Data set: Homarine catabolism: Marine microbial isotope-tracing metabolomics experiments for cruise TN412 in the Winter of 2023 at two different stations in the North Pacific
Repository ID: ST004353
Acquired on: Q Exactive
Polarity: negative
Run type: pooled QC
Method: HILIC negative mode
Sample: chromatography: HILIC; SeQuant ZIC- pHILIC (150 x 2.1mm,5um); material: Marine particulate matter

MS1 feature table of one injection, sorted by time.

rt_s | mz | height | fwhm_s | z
1405 | 117.020 | 1.2e5 | 15 | -
1405 | 165.041 | 1.3e5 | 32 | -
1405 | 96.969 | 9.6e4 | 82 | -
1405 | 200.094 | 5.8e4 | 22 | -
1405 | 83.032 | 5.5e4 | 33 | -
1405 | 165.066 | 4.7e4 | 28 | -
1406 | 174.042 | 5.3e4 | 32 | -
1408 | 61.036 | 5.7e4 | 49 | -
1408 | 210.078 | 5.6e4 | 16 | -
1408 | 230.105 | 4.7e4 | 10 | -
1409 | 74.024 | 5.0e5 | 54 | -
1409 | 122.071 | 4.7e4 | 16 | -
1410 | 61.002 | 1.7e5 | 6 | -
1410 | 141.001 | 9.5e4 | 92 | -
1410 | 117.928 | 4.5e4 | 81 | -
1411 | 75.008 | 4.3e5 | 81 | -
1412 | 124.039 | 7.4e4 | 23 | -
1412 | 161.035 | 4.9e4 | 8 | -
1412 | 123.067 | 4.8e4 | 18 | -
1413 | 135.982 | 6.5e4 | 63 | -
1413 | 106.016 | 5.9e4 | 34 | -
1413 | 61.027 | 5.7e4 | 28 | -
1413 | 93.019 | 5.3e4 | 29 | -
1413 | 68.024 | 4.8e4 | 19 | -
1414 | 94.029 | 3.2e5 | 57 | -
1414 | 139.062 | 4.8e4 | 31 | -
1415 | 97.040 | 5.1e5 | 33 | 1
1415 | 99.008 | 5.8e4 | 26 | -
1416 | 94.992 | 5.3e5 | 57 | -
1416 | 80.000 | 4.8e4 | 18 | -
1417 | 61.002 | 1.7e5 | 4 | -
1417 | 124.014 | 8.4e4 | 26 | -
1417 | 119.060 | 7.5e4 | 16 | -
1417 | 145.040 | 5.2e4 | 21 | -
1418 | 96.008 | 5.2e5 | 23 | -
1418 | 119.024 | 4.4e5 | 33 | -
1418 | 82.040 | 4.0e5 | 17 | -
1418 | 110.024 | 2.5e5 | 28 | -
1418 | 177.041 | 1.5e5 | 27 | -
1418 | 117.020 | 1.3e5 | 10 | -
1418 | 162.030 | 1.2e5 | 28 | -
1418 | 127.014 | 1.1e5 | 28 | -
1418 | 108.044 | 8.3e4 | 18 | -
1418 | 164.057 | 6.0e4 | 13 | -
1418 | 144.019 | 5.8e4 | 31 | -
1418 | 128.046 | 5.2e4 | 27 | -
1418 | 188.046 | 4.7e4 | 31 | -
1418 | 140.034 | 4.6e4 | 37 | -
1419 | 123.019 | 3.2e5 | 37 | -
1419 | 114.019 | 2.7e5 | 29 | -
1419 | 214.081 | 1.2e5 | 21 | -
1419 | 112.014 | 5.9e4 | 26 | -
1419 | 195.052 | 5.3e4 | 29 | -
1419 | 155.036 | 4.8e4 | 6 | -
1420 | 75.008 | 4.8e5 | 22 | -
1420 | 110.035 | 4.7e5 | 6 | -
1420 | 66.017 | 6.3e4 | 29 | -
1420 | 169.061 | 5.2e4 | 39 | -
1421 | 94.992 | 4.9e5 | 6 | -
1421 | 244.084 | 4.9e4 | 34 | -
1421 | 207.052 | 4.8e4 | 20 | -
1422 | 206.057 | 7.0e4 | 20 | -
1422 | 221.068 | 6.8e4 | 28 | -
1422 | 192.041 | 5.6e4 | 15 | -
1422 | 215.057 | 5.4e4 | 26 | -
1422 | 196.072 | 5.1e4 | 41 | -
1423 | 61.027 | 6.7e4 | 32 | -
1424 | 61.017 | 2.4e5 | 5 | -
1424 | 117.020 | 9.8e4 | 9 | -
1424 | 170.056 | 7.1e4 | 31 | -
1424 | 248.966 | 6.6e4 | 34 | -
1424 | 109.014 | 6.2e4 | 6 | -
1424 | 184.072 | 4.5e4 | 11 | -
1425 | 121.040 | 5.0e5 | 7 | -
1425 | 113.035 | 4.8e5 | 54 | -
1425 | 80.964 | 4.6e5 | 117 | -
1425 | 135.030 | 2.0e5 | 10 | -
1425 | 94.004 | 1.9e5 | 38 | -
1425 | 97.003 | 1.7e5 | 38 | -
1425 | 61.002 | 1.6e5 | 4 | -
1425 | 142.061 | 6.9e4 | 32 | -
1425 | 125.071 | 6.0e4 | 8 | -
1427 | 256.947 | 9.2e4 | 29 | -
1427 | 61.988 | 6.5e4 | 8 | -
1428 | 230.967 | 5.0e4 | 14 | -
1428 | 157.011 | 4.7e4 | 6 | -
1428 | 171.138 | 5.3e4 | 34 | -
1428 | 151.025 | 5.1e4 | 21 | -
1429 | 152.983 | 7.2e4 | 60 | -
1435 | 74.024 | 5.4e5 | 6 | -
1435 | 61.017 | 1.3e5 | 16 | -
1435 | 61.027 | 6.3e4 | 16 | -
1436 | 81.045 | 3.6e5 | 9 | -
1438 | 100.984 | 3.6e5 | 10 | -
1438 | 257.922 | 6.8e4 | 17 | -
1438 | 102.988 | 6.3e4 | 66 | -
1439 | 174.974 | 5.9e4 | 22 | -
1440 | 75.993 | 5.3e5 | 17 | -
1441 | 94.992 | 5.4e5 | 4 | -
1441 | 248.922 | 7.6e4 | 10 | -
1443 | 172.976 | 1.9e5 | 28 | -
1443 | 198.956 | 8.7e4 | 23 | -
1443 | 99.008 | 4.7e4 | 16 | -
1444 | 132.056 | 4.9e5 | 7 | -
1444 | 301.905 | 6.0e4 | 6 | -
1445 | 87.044 | 2.4e5 | 95 | -
1446 | 121.040 | 5.0e5 | 19 | -
1446 | 100.003 | 1.8e5 | 46 | -
1446 | 184.007 | 9.4e4 | 48 | -
1446 | 407.869 | 7.4e4 | 5 | -
1446 | 117.018 | 7.0e4 | 23 | -
1446 | 112.014 | 6.7e4 | 16 | -
1446 | 130.014 | 5.1e4 | 10 | -
1446 | 268.918 | 4.9e4 | 7 | -
1447 | 97.040 | 4.0e5 | 11 | -
1447 | 83.032 | 5.3e4 | 8 | -
1448 | 121.029 | 2.1e5 | 49 | -
1449 | 504.834 | 7.3e4 | 6 | -
1449 | 113.023 | 4.7e4 | 37 | -
1450 | 110.043 | 2.1e5 | 4 | -
1450 | 142.962 | 2.1e5 | 13 | -
1450 | 238.949 | 1.7e5 | 15 | -
1450 | 304.921 | 7.7e4 | 13 | -
1450 | 61.027 | 7.4e4 | 16 | -
1451 | 557.817 | 9.2e4 | 7 | -
1451 | 146.054 | 5.0e4 | 6 | -
1451 | 114.985 | 1.7e5 | 11 | -
1451 | 220.084 | 6.3e4 | 11 | -
1451 | 84.044 | 5.5e4 | 21 | -
1452 | 127.050 | 3.0e5 | 51 | -
1452 | 156.942 | 2.8e5 | 16 | -
1452 | 222.915 | 2.0e5 | 22 | -
1452 | 141.965 | 1.9e5 | 13 | -
1452 | 210.059 | 1.4e5 | 22 | -
1452 | 537.821 | 9.2e4 | 10 | -
1452 | 120.971 | 7.7e4 | 26 | -
1452 | 119.060 | 5.8e4 | 16 | -
1452 | 293.406 | 5.7e4 | 10 | -
1453 | 206.937 | 1.1e5 | 13 | -
1453 | 112.998 | 1.0e5 | 6 | -
1453 | 168.077 | 9.2e4 | 15 | -
1453 | 158.975 | 8.5e4 | 5 | -
1453 | 61.027 | 8.3e4 | 7 | -
1453 | 160.062 | 8.2e4 | 6 | -
1453 | 188.046 | 6.3e4 | 9 | -
1454 | 133.059 | 9.6e4 | 5 | -
1454 | 173.083 | 8.5e4 | 10 | -
1454 | 129.055 | 7.2e4 | 10 | -
1455 | 144.056 | 1.4e5 | 11 | -
1455 | 292.906 | 1.4e5 | 15 | -
1455 | 146.071 | 1.0e5 | 15 | -
1455 | 172.062 | 1.0e5 | 10 | -
1455 | 379.875 | 9.1e4 | 5 | -
1455 | 207.052 | 8.2e4 | 4 | -
1455 | 184.062 | 6.3e4 | 7 | -
1456 | 203.057 | 1.6e5 | 15 | -
1456 | 262.908 | 1.5e5 | 13 | -
1456 | 365.884 | 1.3e5 | 14 | -
1456 | 174.067 | 1.3e5 | 12 | -
1456 | 80.013 | 1.1e5 | 7 | -
1456 | 149.054 | 1.1e5 | 15 | -
1456 | 186.078 | 9.7e4 | 6 | -
1456 | 176.057 | 9.4e4 | 12 | -
1456 | 166.025 | 8.1e4 | 9 | -
1456 | 112.022 | 8.1e4 | 12 | -
1457 | 94.004 | 3.3e5 | 40 | -
1457 | 153.030 | 2.4e5 | 25 | -
1457 | 143.045 | 2.1e5 | 25 | -
1457 | 251.421 | 1.8e5 | 12 | -
1457 | 177.077 | 1.8e5 | 27 | -
1457 | 159.030 | 1.4e5 | 7 | -
1457 | 288.920 | 1.2e5 | 7 | -
1457 | 132.019 | 1.1e5 | 13 | -
1457 | 126.038 | 1.0e5 | 7 | -
1458 | 115.039 | 1.8e5 | 50 | -
1458 | 323.899 | 1.8e5 | 8 | -
1458 | 188.057 | 1.6e5 | 11 | -
1458 | 189.041 | 1.5e5 | 9 | -
1458 | 194.057 | 1.3e5 | 17 | -
1458 | 232.084 | 1.2e5 | 6 | -
1458 | 112.050 | 1.2e5 | 7 | -
1458 | 115.050 | 1.1e5 | 18 | -
1458 | 106.016 | 1.0e5 | 6 | -
1459 | 458.859 | 2.7e5 | 17 | -
1459 | 112.003 | 2.5e5 | 16 | -
1459 | 155.045 | 2.5e5 | 21 | -
1459 | 115.014 | 1.9e5 | 17 | -
1459 | 394.851 | 1.3e5 | 10 | -
1459 | 124.039 | 1.2e5 | 15 | -
1459 | 138.019 | 1.1e5 | 7 | -
1460 | 378.874 | 4.0e5 | 22 | -
1460 | 149.035 | 3.4e5 | 25 | -
1460 | 87.008 | 3.3e5 | 10 | -
1460 | 176.046 | 2.6e5 | 35 | -
1460 | 128.034 | 2.4e5 | 25 | -
1460 | 101.060 | 2.3e5 | 17 | -
1460 | 364.874 | 1.7e5 | 10 | -
1460 | 202.073 | 1.6e5 | 15 | -
1460 | 92.032 | 1.4e5 | 15 | -
1460 | 94.040 | 9.4e4 | 10 | -
1460 | 142.040 | 9.4e4 | 11 | -
1460 | 516.333 | 4.2e5 | 17 | -
1460 | 189.078 | 2.4e5 | 35 | -
1460 | 243.919 | 1.9e5 | 6 | -
1460 | 419.867 | 1.7e5 | 15 | -
1460 | 313.903 | 1.6e5 | 13 | -
1460 | 251.919 | 1.2e5 | 11 | -
1460 | 190.073 | 1.1e5 | 13 | -
1461 | 102.019 | 2.5e5 | 16 | -
1461 | 177.041 | 1.8e5 | 15 | -
1461 | 182.056 | 1.6e5 | 18 | -
1461 | 167.057 | 1.4e5 | 12 | -
1461 | 96.019 | 1.4e5 | 21 | -
1461 | 163.050 | 1.3e5 | 20 | -
1461 | 88.003 | 1.1e5 | 14 | -
1462 | 524.830 | 4.8e5 | 15 | -
1462 | 337.888 | 3.1e5 | 23 | -
1462 | 136.014 | 2.0e5 | 25 | -
1462 | 147.030 | 1.7e5 | 19 | -
1462 | 328.879 | 1.7e5 | 14 | -
1464 | 390.870 | 3.4e5 | 20 | -
1464 | 443.354 | 3.1e5 | 16 | -
1464 | 124.971 | 2.1e5 | 17 | -
1464 | 344.877 | 2.0e5 | 8 | -
1464 | 239.929 | 1.8e5 | 13 | -
1464 | 354.892 | 1.8e5 | 11 | -
1465 | 61.017 | 4.9e5 | 6 | -
1465 | 67.029 | 4.0e5 | 36 | -
1465 | 357.885 | 3.7e5 | 14 | -
1465 | 158.007 | 3.1e5 | 71 | -
1465 | 127.014 | 2.3e5 | 19 | -
1465 | 284.408 | 1.9e5 | 16 | -
1466 | 410.867 | 4.3e5 | 12 | -
1466 | 496.836 | 4.2e5 | 19 | -
1466 | 727.761 | 4.1e5 | 9 | -
1466 | 569.314 | 3.1e5 | 19 | -
1466 | 167.960 | 2.8e5 | 16 | -
1466 | 167.046 | 2.0e5 | 15 | -
1466 | 180.041 | 1.8e5 | 20 | -
1466 | 214.081 | 1.6e5 | 37 | -
1466 | 117.019 | 1.5e5 | 19 | -
1467 | 376.881 | 2.4e5 | 15 | -
1467 | 124.014 | 1.7e5 | 16 | -
1468 | 82.974 | 1.4e5 | 12 | -
1469 | 390.372 | 4.4e5 | 18 | -
1469 | 516.831 | 4.4e5 | 12 | -
1469 | 780.751 | 3.3e5 | 16 | -
1469 | 443.853 | 2.8e5 | 36 | -
1469 | 101.035 | 2.7e5 | 52 | -
1469 | 622.296 | 2.2e5 | 14 | -
1469 | 314.917 | 1.8e5 | 7 | -
1470 | 304.902 | 2.5e5 | 13 | -
1470 | 485.855 | 2.3e5 | 13 | -
1470 | 126.019 | 2.1e5 | 24 | -
1470 | 226.906 | 1.8e5 | 21 | -
1470 | 185.971 | 1.4e5 | 10 | -
1471 | 402.884 | 4.0e5 | 11 | -
1471 | 752.764 | 3.0e5 | 6 | -
1471 | 549.818 | 2.9e5 | 39 | -
1471 | 397.859 | 2.4e5 | 17 | -
1471 | 473.860 | 2.3e5 | 10 | -
1471 | 168.961 | 2.2e5 | 16 | -
1471 | 143.107 | 1.9e5 | 46 | -
1471 | 674.776 | 5.0e5 | 12 | -
1471 | 652.816 | 3.9e5 | 26 | -
1471 | 640.790 | 3.0e5 | 9 | -
1471 | 369.386 | 2.8e5 | 8 | -
1471 | 515.851 | 2.1e5 | 15 | -
1472 | 410.368 | 5.0e5 | 37 | -
1472 | 792.743 | 4.5e5 | 20 | -
1472 | 463.849 | 3.9e5 | 16 | -
1472 | 767.749 | 3.7e5 | 10 | -
1472 | 190.943 | 3.3e5 | 38 | -
1472 | 569.814 | 2.8e5 | 25 | -
1472 | 402.372 | 2.7e5 | 17 | -
1473 | 116.024 | 3.6e5 | 46 | -
1473 | 730.786 | 3.1e5 | 14 | -
1473 | 704.106 | 3.1e5 | 13 | -
1473 | 101.023 | 2.1e5 | 65 | -
1474 | 732.761 | 3.2e5 | 21 | -
1474 | 89.013 | 2.9e5 | 31 | -
1474 | 825.059 | 2.8e5 | 5 | -
1474 | 124.040 | 1.8e5 | 16 | -
1474 | 123.994 | 1.7e5 | 15 | -
1474 | 203.057 | 1.6e5 | 7 | -
1475 | 277.925 | 5.3e5 | 27 | -
1475 | 269.928 | 3.9e5 | 38 | -
1475 | 123.970 | 3.5e5 | 23 | -
1475 | 761.251 | 3.0e5 | 6 | -
1475 | 591.316 | 2.6e5 | 9 | -
1475 | 147.067 | 2.1e5 | 30 | -
1476 | 145.983 | 4.2e5 | 36 | -
1476 | 177.946 | 3.7e5 | 16 | -
1476 | 61.017 | 2.9e5 | 10 | -
1476 | 93.033 | 2.7e5 | 45 | -
1476 | 648.453 | 2.3e5 | 15 | -
1476 | 641.825 | 2.3e5 | 6 | -
1477 | 76.003 | 4.7e5 | 31 | -
1477 | 102.019 | 3.6e5 | 25 | -
1477 | 760.086 | 3.4e5 | 18 | -
1477 | 87.019 | 3.4e5 | 15 | -
1477 | 115.075 | 2.8e5 | 70 | -
1477 | 155.964 | 2.6e5 | 12 | -
1477 | 335.398 | 2.6e5 | 4 | -
1477 | 81.990 | 2.1e5 | 24 | -
1478 | 864.717 | 4.8e5 | 27 | -
1478 | 689.445 | 4.4e5 | 24 | -
1478 | 738.111 | 3.2e5 | 16 | -
1478 | 168.972 | 2.6e5 | 8 | -
1478 | 116.034 | 2.2e5 | 6 | -
1478 | 96.019 | 1.8e5 | 8 | -
1479 | 855.724 | 5.1e5 | 25 | -
1479 | 719.096 | 5.0e5 | 22 | -
1479 | 602.304 | 5.0e5 | 15 | 2
1479 | 431.868 | 4.9e5 | 22 | -
1479 | 758.783 | 3.8e5 | 7 | -
1479 | 800.770 | 3.5e5 | 17 | -
1479 | 684.109 | 3.1e5 | 23 | -
1479 | 682.124 | 3.1e5 | 20 | -
1479 | 708.769 | 2.6e5 | 10 | -
1479 | 736.797 | 2.4e5 | 7 | -
1480 | 112.039 | 3.2e5 | 36 | -
1480 | 100.039 | 3.2e5 | 15 | -
1481 | 803.070 | 5.2e5 | 17 | -
1481 | 480.853 | 4.8e5 | 32 | -
1481 | 845.225 | 4.8e5 | 21 | -
1481 | 84.008 | 4.7e5 | 52 | -
1481 | 468.856 | 4.6e5 | 16 | -
1481 | 711.432 | 4.6e5 | 23 | -
1481 | 710.118 | 4.4e5 | 21 | -
1481 | 833.741 | 3.8e5 | 25 | -
1481 | 417.895 | 3.4e5 | 10 | -
1481 | 243.919 | 3.2e5 | 22 | -
1481 | 646.792 | 3.1e5 | 8 | -
1481 | 626.127 | 2.5e5 | 5 | -
1481 | 375.376 | 2.3e5 | 17 | -
1481 | 183.983 | 4.9e5 | 19 | -
1481 | 822.753 | 4.3e5 | 22 | -
1481 | 674.775 | 4.3e5 | 12 | -
1481 | 747.789 | 3.7e5 | 22 | -
1481 | 395.372 | 2.7e5 | 6 | -
1481 | 349.883 | 2.7e5 | 16 | -
1481 | 146.979 | 2.4e5 | 10 | -
1482 | 123.019 | 4.9e5 | 17 | -
1482 | 246.942 | 4.7e5 | 28 | -
1482 | 270.929 | 3.5e5 | 32 | -
1482 | 825.395 | 2.9e5 | 14 | -
1482 | 187.955 | 2.1e5 | 11 | -
1482 | 214.081 | 1.6e5 | 11 | -
1483 | 610.824 | 5.3e5 | 19 | -
1483 | 866.715 | 5.2e5 | 24 | -
1483 | 789.739 | 4.5e5 | 11 | 3
1483 | 717.446 | 4.4e5 | 10 | -
1483 | 245.958 | 3.3e5 | 11 | -
1483 | 767.749 | 2.6e5 | 6 | -
1483 | 237.932 | 2.0e5 | 10 | -
1483 | 507.334 | 2.0e5 | 5 | -
1483 | 717.783 | 1.9e5 | 10 | -
1484 | 454.352 | 5.4e5 | 16 | 2
1484 | 754.417 | 5.1e5 | 12 | 3
1484 | 549.319 | 4.3e5 | 15 | -
1484 | 694.807 | 4.0e5 | 21 | -
1484 | 462.868 | 3.4e5 | 34 | -
1484 | 838.391 | 3.4e5 | 24 | -
1484 | 128.979 | 3.2e5 | 7 | -
1484 | 155.045 | 2.7e5 | 15 | -
1484 | 485.855 | 1.9e5 | 10 | -
1485 | 420.864 | 5.2e5 | 35 | -
1485 | 508.837 | 5.2e5 | 30 | -
1485 | 72.008 | 4.9e5 | 49 | -
1485 | 708.269 | 4.1e5 | 23 | -
1485 | 702.791 | 3.9e5 | 18 | -
1485 | 782.076 | 3.8e5 | 10 | -
1485 | 811.762 | 3.6e5 | 13 | -
1485 | 150.962 | 3.5e5 | 41 | -
1485 | 825.060 | 3.4e5 | 10 | -
1485 | 773.433 | 3.1e5 | 5 | -
1486 | 527.330 | 5.4e5 | 10 | -
1486 | 343.897 | 2.7e5 | 36 | -
1486 | 226.905 | 1.9e5 | 9 | -
1487 | 719.430 | 5.0e5 | 12 | -
1487 | 668.785 | 3.5e5 | 9 | -
1487 | 739.427 | 3.1e5 | 20 | -
1487 | 213.073 | 2.7e5 | 35 | -
1487 | 100.039 | 2.5e5 | 14 | -
1487 | 313.918 | 2.1e5 | 8 | -
1487 | 168.972 | 1.7e5 | 14 | -
1489 | 171.960 | 4.6e5 | 37 | -
1489 | 315.401 | 4.4e5 | 18 | 2
1489 | 496.337 | 3.9e5 | 38 | -
1489 | 135.019 | 3.4e5 | 8 | -
1489 | 100.003 | 3.1e5 | 20 | -
1489 | 761.250 | 2.5e5 | 4 | -
1489 | 115.014 | 2.5e5 | 15 | -
1489 | 261.918 | 2.2e5 | 12 | -
1490 | 129.030 | 3.4e5 | 39 | -
1490 | 357.885 | 3.1e5 | 9 | -
1490 | 61.001 | 4.3e5 | 6 | -
1490 | 364.874 | 2.2e5 | 9 | -
1490 | 101.060 | 1.8e5 | 15 | -
